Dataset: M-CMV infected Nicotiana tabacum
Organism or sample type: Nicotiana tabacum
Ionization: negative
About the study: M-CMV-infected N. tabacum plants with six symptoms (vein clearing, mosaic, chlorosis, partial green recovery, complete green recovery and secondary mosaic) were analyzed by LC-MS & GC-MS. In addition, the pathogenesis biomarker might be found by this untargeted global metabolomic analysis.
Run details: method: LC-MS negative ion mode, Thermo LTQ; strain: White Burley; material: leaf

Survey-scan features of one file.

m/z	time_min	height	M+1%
350.1	5.65	3.0e4	22
381.0	5.65	2.1e4	16
396.9	5.65	9.8e3	-
367.5	5.65	9.8e3	-
379.1	5.65	9.2e3	-
339.5	5.65	6.2e3	-
336.5	5.65	2.0e5	26
411.9	5.65	1.2e5	17
380.0	5.65	2.9e4	-
476.5	5.65	1.5e4	29
410.4	5.65	1.0e4	-
499.5	5.65	1.0e4	-
299.4	5.65	8.0e3	-
311.5	5.65	7.4e3	-
219.3	5.66	9.8e4	16
398.0	5.66	5.7e4	31
861.5	5.66	1.2e4	52
941.6	5.67	1.2e4	-
847.6	5.67	6.9e3	-
833.7	5.68	3.2e4	-
923.6	5.68	3.8e4	65
269.3	5.68	2.6e4	-
397.3	5.68	1.1e4	-
677.4	5.68	9.8e3	37
485.5	5.68	6.5e3	-
937.6	5.69	2.1e5	68
92.1	5.69	8.5e3	-
594.1	5.69	7.3e3	-
738.7	5.69	6.5e3	-
773.3	5.70	9.0e4	50
936.9	5.70	6.2e4	-
940.6	5.70	3.1e4	-
834.7	5.70	1.4e4	-
777.3	5.71	3.1e4	54
407.5	5.71	5.9e3	-
499.5	5.72	1.2e4	45
854.1	5.73	7.0e3	71
936.7	5.73	1.9e4	-
646.8	5.74	5.2e4	52
620.7	5.74	1.9e4	-
459.5	5.74	1.8e4	38
710.6	5.74	1.1e4	-
709.6	5.74	9.9e3	-
697.1	5.74	7.3e3	50
339.5	5.75	1.6e4	35
776.7	5.75	1.1e4	-
854.3	5.75	7.2e3	-
308.5	5.76	9.2e3	-
295.4	5.76	9.1e3	28
233.4	5.76	7.5e3	-
840.2	5.76	6.7e3	-
635.8	5.76	1.3e4	-
594.0	5.76	1.1e4	-
595.5	5.76	6.6e3	54
664.8	5.76	6.3e3	-
318.6	5.77	1.0e6	18
317.7	5.77	2.6e5	-
637.7	5.77	2.1e4	29
636.9	5.77	1.7e4	-
677.6	5.77	8.1e3	30
562.7	5.77	8.0e3	-
580.3	5.77	7.8e3	47
352.4	5.77	6.0e3	-
764.6	5.77	5.9e3	73
923.3	5.78	1.8e4	-
762.7	5.78	7.0e3	-
352.8	5.78	6.2e3	-
676.7	5.78	9.3e3	-
519.6	5.78	7.3e3	-
411.6	5.78	6.8e3	-
254.7	5.78	6.7e3	-
517.6	5.79	2.9e4	-
634.9	5.79	2.0e4	-
649.8	5.80	1.3e4	-
407.1	5.80	1.1e4	-
373.4	5.80	1.1e4	-
666.7	5.80	6.5e3	-
759.7	5.80	5.7e4	62
743.6	5.80	2.5e4	-
350.8	5.80	8.4e3	-
329.2	5.80	7.3e3	-
643.5	5.80	7.0e3	-
888.0	5.80	6.3e3	-
283.4	5.81	1.6e6	20
559.6	5.81	9.8e4	51
641.1	5.81	5.1e4	54
567.0	5.81	3.6e4	35
819.7	5.81	9.8e3	63
729.2	5.81	8.0e3	70
629.2	5.81	7.8e3	-
788.9	5.81	6.2e3	-
345.5	5.82	5.2e5	27
445.5	5.82	2.1e5	38
976.7	5.82	7.4e4	-
404.5	5.82	3.9e4	-
659.7	5.82	3.0e4	46
640.5	5.82	2.3e4	-
301.0	5.82	2.0e4	-
227.4	5.82	1.6e4	-
791.7	5.82	1.3e4	-
